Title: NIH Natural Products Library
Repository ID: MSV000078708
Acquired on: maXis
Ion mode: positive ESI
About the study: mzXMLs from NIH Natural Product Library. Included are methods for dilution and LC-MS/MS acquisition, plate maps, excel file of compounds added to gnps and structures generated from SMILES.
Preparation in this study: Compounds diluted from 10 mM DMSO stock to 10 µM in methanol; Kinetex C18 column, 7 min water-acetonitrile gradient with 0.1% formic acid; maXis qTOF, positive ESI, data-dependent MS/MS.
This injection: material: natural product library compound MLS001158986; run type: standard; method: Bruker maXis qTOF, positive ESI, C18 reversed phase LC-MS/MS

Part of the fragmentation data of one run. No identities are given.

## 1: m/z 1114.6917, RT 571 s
m/e: 126.9422; 167.0003; 174.9896; 178.0198; 192.0149; 194.0346; 195.0378; 195.0951; 196.0347; 197.0403; 279.1949; 320.8448; 523.2770; 535.7936; 639.9077; 797.2891; 839.3541; 858.7583; 866.0233; 873.6953; 896.5328; 922.0264; 923.5863; 926.6251; 937.7026; 950.8640; 971.6711; 1022.9421
I(rel): 22; 14; 12; 11; 13; 100; 15; 11; 48; 16; 11; 11; 21; 16; 9; 11; 16; 14; 14; 10; 14; 15; 18; 17; 12; 12; 13; 9

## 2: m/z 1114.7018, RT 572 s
m/e: 113.0705; 138.1139; 151.0014; 160.9729; 162.9994; 165.9756; 186.1867; 190.9392; 194.0340; 195.0383; 196.0324; 197.0291; 221.9828; 239.0898; 405.2723; 482.5444; 789.9888; 812.1261; 858.6416; 895.0375; 895.5676; 922.0203; 922.1170; 944.0577; 946.9952; 949.7288; 1039.4695; 1060.9600
I(rel): 10; 12; 10; 13; 8; 6; 11; 9; 100; 16; 40; 9; 7; 8; 8; 8; 7; 9; 6; 12; 8; 7; 8; 6; 9; 7; 6; 8

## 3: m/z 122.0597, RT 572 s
m/e: 106.0673; 107.0720
I(rel): 100; 38

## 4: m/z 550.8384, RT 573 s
m/e: 95.0118; 113.9611; 115.9599; 116.9615; 133.9678; 157.9770; 163.8670; 168.9396; 184.9612; 220.9402; 258.9636; 301.8480; 345.8664; 353.2527; 385.8383; 387.2353; 388.8152; 411.3127; 425.2495; 429.8751; 435.3186; 451.4780; 472.3076; 475.3923; 477.2558; 505.2243; 523.8735; 538.7184
I(rel): 36; 25; 100; 60; 26; 33; 29; 29; 29; 31; 36; 31; 37; 29; 34; 46; 42; 26; 34; 32; 29; 36; 26; 25; 25; 30; 30; 28

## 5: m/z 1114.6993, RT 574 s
m/e: 136.0678; 139.8383; 148.9783; 151.0013; 158.9590; 162.9764; 176.0268; 192.0242; 194.0344; 195.0385; 196.0336; 197.0402; 204.0040; 204.0296; 205.0201; 206.0416; 211.9948; 285.9124; 348.1278; 614.3847; 657.9459; 710.7245; 838.5638; 886.9813; 902.5612; 920.8840; 944.9869; 971.5154
I(rel): 7; 7; 6; 7; 5; 6; 7; 7; 100; 23; 53; 7; 5; 5; 6; 6; 7; 8; 10; 6; 7; 7; 7; 6; 10; 6; 7; 6

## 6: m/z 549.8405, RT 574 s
m/e: 113.9653; 115.9585; 133.9698; 175.9993; 194.9727; 236.9617; 247.9063; 266.9348; 297.9291; 305.8375; 309.9825; 319.7795; 320.9337; 356.3829; 357.7594; 360.2785; 360.7622; 368.9316; 373.3564; 374.8346; 383.2856; 384.7833; 408.3792; 424.0517; 426.8226; 431.3039; 447.7977; 452.7558
I(rel): 27; 100; 25; 26; 27; 25; 29; 32; 42; 26; 30; 25; 26; 30; 38; 26; 25; 24; 31; 28; 31; 32; 37; 30; 42; 24; 27; 38

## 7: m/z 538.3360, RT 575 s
m/e: 134.0463; 215.9132; 235.9732; 238.9573; 289.9176; 298.2487; 318.7873; 320.8374; 342.2373; 370.7880; 374.7613; 381.7519; 389.7810; 403.8550; 408.2907; 409.7679; 419.2781; 447.7303; 453.9804; 454.0822; 458.8575; 460.9916; 462.8438; 468.3105; 476.1126; 480.7620; 498.4960; 519.5228
I(rel): 74; 85; 59; 100; 56; 78; 56; 85; 83; 80; 67; 61; 85; 52; 54; 69; 91; 87; 72; 74; 81; 61; 76; 70; 70; 74; 83; 59

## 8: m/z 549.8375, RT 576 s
m/e: 102.8493; 113.9611; 114.9597; 115.9594; 133.9700; 187.0811; 205.9445; 246.9333; 250.9427; 267.9665; 340.3988; 386.4717; 388.8071; 402.8676; 407.2939; 416.7106; 422.8025; 423.8057; 428.8686; 431.2790; 445.7237; 448.2231; 451.4650; 456.7453; 472.9390; 476.9903; 487.1544; 526.6647
I(rel): 33; 28; 33; 100; 45; 32; 32; 39; 32; 30; 37; 34; 33; 31; 38; 33; 35; 39; 33; 39; 33; 41; 36; 31; 30; 39; 29; 36

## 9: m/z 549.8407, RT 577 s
m/e: 111.9622; 113.9617; 115.9586; 116.9611; 117.9580; 125.9887; 133.9693; 146.0366; 166.9488; 184.9464; 216.2234; 249.0044; 249.9255; 259.9427; 278.7760; 339.9438; 342.2486; 351.8998; 354.3308; 357.7369; 404.4153; 432.9093; 454.9523; 456.7285; 481.2336; 501.7320; 502.5392; 545.9733
I(rel): 19; 35; 100; 23; 20; 23; 60; 29; 27; 24; 32; 31; 22; 20; 21; 24; 20; 24; 30; 21; 23; 24; 22; 21; 22; 20; 20; 23

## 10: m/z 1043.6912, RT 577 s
m/e: 120.9771; 122.1052; 122.9991; 124.9943; 125.9775; 141.0055; 249.1646; 279.0486; 537.9056; 579.9111; 606.6642; 790.0112; 808.5171; 827.5006; 835.0579; 843.1465; 844.6556; 943.9659; 946.0093; 963.8387; 1005.9660; 1006.9320; 1006.9889; 1020.9250
I(rel): 35; 44; 100; 32; 36; 31; 35; 5; 40; 36; 39; 24; 66; 32; 41; 35; 20; 25; 33; 51; 34; 24; 26; 61

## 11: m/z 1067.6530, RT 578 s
m/e: 122.9622; 145.0545; 147.9525; 149.9443; 151.0014; 164.9814; 165.9833; 166.9795; 174.9765; 176.9803; 330.9441; 340.0870; 449.9188; 540.7203; 604.2499; 789.9888; 841.5002; 846.4843; 904.4579; 922.0118; 922.9813; 944.7854; 963.8387; 983.9509; 995.9541; 1001.9237; 1002.9407; 1040.9264
I(rel): 45; 47; 27; 34; 45; 100; 28; 84; 36; 66; 31; 38; 31; 27; 31; 27; 51; 29; 35; 33; 36; 28; 29; 32; 30; 61; 31; 41

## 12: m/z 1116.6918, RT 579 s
m/e: 102.1059; 109.0810; 135.9634; 139.8148; 150.9915; 156.9704; 174.0088; 177.0146; 178.0223; 189.9997; 192.0214; 193.0101; 194.0345; 195.0407; 196.0325; 196.1193; 197.0234; 204.0368; 350.9072; 431.9488; 565.9670; 790.0162; 822.7322; 855.8206; 898.5952; 921.9774; 1005.3531; 1028.9336
I(rel): 10; 8; 8; 11; 12; 9; 8; 9; 8; 10; 8; 9; 100; 13; 34; 9; 8; 7; 11; 9; 9; 10; 8; 14; 9; 12; 9; 9
